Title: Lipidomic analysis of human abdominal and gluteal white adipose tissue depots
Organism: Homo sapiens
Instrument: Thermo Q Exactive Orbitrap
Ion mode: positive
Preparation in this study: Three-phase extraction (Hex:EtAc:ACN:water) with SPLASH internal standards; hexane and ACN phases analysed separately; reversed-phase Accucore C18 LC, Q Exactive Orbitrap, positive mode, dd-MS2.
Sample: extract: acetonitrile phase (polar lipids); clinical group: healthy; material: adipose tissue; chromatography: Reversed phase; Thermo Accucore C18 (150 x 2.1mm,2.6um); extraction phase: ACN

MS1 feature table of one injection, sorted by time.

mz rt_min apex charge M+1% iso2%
764.523 9.76 8.9e5 1 53 -
703.576 9.80 1.4e8 1 44 10
782.570 9.80 1.1e8 1 48 -
732.554 9.80 8.0e7 1 45 11
725.557 9.80 2.7e7 1 44 10
804.551 9.80 1.8e7 1 49 -
738.647 9.80 1.7e7 1 43 11
788.544 9.80 1.3e7 1 47 11
754.536 9.80 1.2e7 1 47 -
760.629 9.80 3.0e6 1 44 10
810.527 9.80 2.4e6 1 52 -
793.545 9.80 2.0e6 1 48 9
872.539 9.80 1.7e6 1 51 -
820.525 9.80 1.3e6 1 43 101
748.528 9.80 1.1e6 1 53 -
765.055 9.80 8.8e5 1 42 -
770.510 9.80 8.2e5 1 46 18
737.641 9.80 7.9e5 - - -
729.568 9.80 6.8e5 - - -
740.046 9.80 6.7e5 1 57 -
832.509 9.80 6.7e5 1 64 -
726.059 9.80 6.6e5 - - -
779.543 9.80 6.5e5 2 111 -
742.533 9.80 6.2e5 - - -
834.601 9.85 1.1e6 1 45 -
722.513 9.89 2.4e6 1 47 14
784.585 9.98 9.5e7 1 48 13
729.592 9.98 3.0e6 1 45 12
816.592 9.98 1.6e6 1 49 -
536.504 9.98 1.2e6 1 42 -
728.563 9.98 1.1e6 - - -
558.487 9.98 9.4e5 1 46 -
754.575 9.98 5.6e5 1 52 -
806.567 10.03 1.3e7 1 48 -
790.575 10.03 8.5e6 1 49 -
758.499 10.03 2.8e6 1 46 11
758.514 10.03 2.4e6 1 45 13
793.557 10.03 1.5e6 2 109 -
874.555 10.03 1.4e6 1 57 12
812.556 10.03 1.2e6 1 57 -
758.478 10.03 1.0e6 1 48 -
753.055 10.03 5.8e5 2 105 -
758.571 10.07 3.5e8 1 47 13
780.551 10.07 5.1e7 1 46 -
848.539 10.07 6.0e6 1 48 13
781.053 10.07 3.1e6 1 21 21
796.525 10.07 2.9e6 1 47 18
766.538 10.07 2.0e6 1 72 22
865.529 10.07 1.4e6 1 51 17
769.560 10.07 1.3e6 2 83 -
916.528 10.07 8.5e5 1 47 -
838.510 10.07 8.1e5 1 63 43
740.524 10.12 5.6e6 1 45 -
814.559 10.12 2.2e6 - - -
758.663 10.12 7.0e5 1 44 -
762.505 10.12 6.9e5 1 45 -
690.508 10.12 6.0e5 - - -
717.591 10.16 8.3e5 1 46 -
998.288 10.16 6.1e5 1 93 -
818.605 10.21 1.2e6 1 54 -
742.539 10.30 1.7e6 1 53 -
748.529 10.34 4.8e6 1 49 -
716.524 10.34 4.2e6 1 43 12
810.600 10.34 3.9e6 1 47 14
774.544 10.34 1.4e6 1 38 -
770.510 10.34 7.7e5 1 48 -
753.615 10.39 1.2e8 1 45 12
792.590 10.39 2.3e7 1 52 -
775.595 10.39 1.6e7 1 45 10
814.572 10.39 3.5e6 1 51 -
843.583 10.39 2.0e6 1 45 12
509.505 10.39 9.2e5 1 36 -
727.573 10.39 6.9e5 1 37 -
782.078 10.39 5.7e5 1 59 -
766.575 10.43 9.1e7 1 49 -
788.557 10.43 1.4e7 1 49 -
752.609 10.43 7.5e6 - - -
705.591 10.43 4.3e6 1 41 11
774.590 10.43 1.4e6 - - -
856.543 10.43 8.7e5 1 59 -
753.543 10.43 7.9e5 - - -
804.527 10.43 7.1e5 1 45 -
768.553 10.43 5.9e5 - - -
716.560 10.48 1.1e7 1 43 -
746.571 10.48 5.9e6 1 42 10
690.544 10.48 3.1e6 1 46 -
738.542 10.48 1.5e6 1 41 -
429.373 10.48 1.4e6 1 36 -
840.575 10.48 6.8e5 1 48 28
720.555 10.52 3.6e6 1 43 10
425.411 10.52 1.9e6 1 28 -
490.426 10.52 1.8e6 1 33 -
796.584 10.52 1.3e6 1 55 -
518.457 10.52 6.0e5 1 43 -
794.605 10.61 2.1e7 1 48 12
816.588 10.61 2.3e6 1 51 -
717.592 10.61 1.5e6 - - -
780.633 10.61 5.4e5 1 50 -
774.253 10.66 1.2e6 1 67 50
820.621 10.66 7.3e5 1 46 -
768.590 10.70 3.8e7 1 48 -
750.544 10.70 1.8e7 1 48 12
764.556 10.70 1.5e7 1 47 -
772.526 10.70 2.4e6 1 49 12
711.567 10.70 9.6e5 1 45 -
794.509 10.70 9.2e5 1 48 -
832.544 10.70 9.0e5 1 48 -
742.645 10.70 7.0e5 1 45 -
742.575 10.75 1.2e8 1 46 -
572.489 10.75 2.4e6 1 34 -
577.445 10.75 1.7e6 1 44 -
692.559 10.75 8.6e5 1 36 9
776.558 10.75 8.4e5 1 52 -
600.521 10.75 6.0e5 1 40 -
663.455 10.79 1.5e8 1 46 11
680.481 10.79 1.0e8 1 47 12
708.512 10.79 5.9e7 1 48 12
685.436 10.79 4.9e7 1 48 12
724.529 10.79 4.5e7 1 45 11
790.561 10.79 1.9e7 1 44 -
701.410 10.79 1.4e7 1 47 15
746.510 10.79 5.1e6 1 45 -
694.497 10.79 5.1e6 1 49 12
723.511 10.79 4.5e6 - - -
772.584 10.79 4.4e6 1 53 -
812.542 10.79 3.4e6 1 44 -
718.574 10.79 2.8e6 1 45 9
726.463 10.79 2.2e6 1 47 15
768.494 10.79 1.9e6 1 43 11
674.513 10.79 1.3e6 1 51 -
736.545 10.79 1.1e6 1 42 -
834.523 10.79 1.0e6 1 76 34
722.531 10.79 8.9e5 - - -
780.528 10.79 7.3e5 - - -
753.543 10.79 6.5e5 - - -
721.508 10.79 6.2e5 - - -
731.493 10.79 5.8e5 1 50 -
610.185 10.84 5.8e6 1 57 38
834.601 10.84 2.6e6 1 55 -
780.590 10.84 2.3e6 1 56 -
770.605 10.93 1.6e7 1 46 11
727.548 10.97 2.0e6 1 26 -
744.591 11.02 2.1e7 1 45 11
748.526 11.02 7.0e5 1 48 -
700.529 11.06 1.2e7 1 45 11
722.510 11.06 1.8e6 - - -
744.497 11.06 7.3e5 - - -
756.592 11.11 2.3e6 1 48 -
738.545 11.15 1.9e6 1 44 -
760.530 11.15 1.5e6 1 53 -
792.554 11.15 1.3e6 1 54 -
876.570 11.15 1.1e6 - - -
795.574 11.15 8.8e5 2 102 -
730.575 11.15 7.4e5 1 48 -
760.587 11.20 2.6e8 1 46 12
782.568 11.20 3.7e7 1 47 -
850.555 11.20 4.6e6 1 52 14
783.069 11.20 2.1e6 1 19 12
798.541 11.20 2.0e6 1 50 17
867.546 11.20 9.8e5 1 48 15
797.624 11.20 7.5e5 1 21 -
704.558 11.20 7.3e5 1 46 -
918.543 11.20 6.8e5 1 50 -
771.575 11.20 6.5e5 2 112 -
840.526 11.20 5.6e5 1 74 44
810.601 11.24 3.9e7 1 50 17
832.583 11.24 5.3e6 1 50 -
756.553 11.24 4.9e6 1 42 -
836.616 11.24 1.3e6 1 50 -
807.576 11.24 6.9e5 2 110 -
900.572 11.24 6.2e5 1 46 -
770.062 11.24 5.9e5 - - -
734.571 11.29 3.9e7 1 44 12
537.396 11.29 1.1e7 1 32 4
532.441 11.29 5.6e6 1 35 4
515.414 11.29 2.0e6 - - -
560.472 11.29 2.0e6 1 38 -
553.370 11.29 1.6e6 1 34 13
752.559 11.29 9.7e5 1 35 -
824.538 11.29 6.3e5 1 43 -
560.502 11.33 1.4e6 1 38 -
538.520 11.33 1.4e6 1 39 -
520.510 11.33 5.9e5 1 32 -
731.608 11.38 5.7e6 1 45 11
745.559 11.42 1.1e6 - - -
818.606 11.46 5.5e5 - - -
786.602 11.51 1.3e8 1 49 13
808.583 11.51 2.0e7 1 50 -
718.540 11.51 6.1e6 1 45 11
757.624 11.51 2.4e6 1 47 12
876.571 11.51 2.3e6 1 46 13
738.544 11.51 1.4e6 1 48 -
740.522 11.51 9.8e5 1 44 -
795.574 11.51 6.7e5 1 61 -
809.084 11.51 6.2e5 - - -
768.556 11.55 1.8e7 1 48 13
790.535 11.55 2.5e6 1 48 -
812.517 11.55 1.0e6 1 48 -
824.558 11.55 9.3e5 1 49 -
786.662 11.55 5.5e5 1 49 -
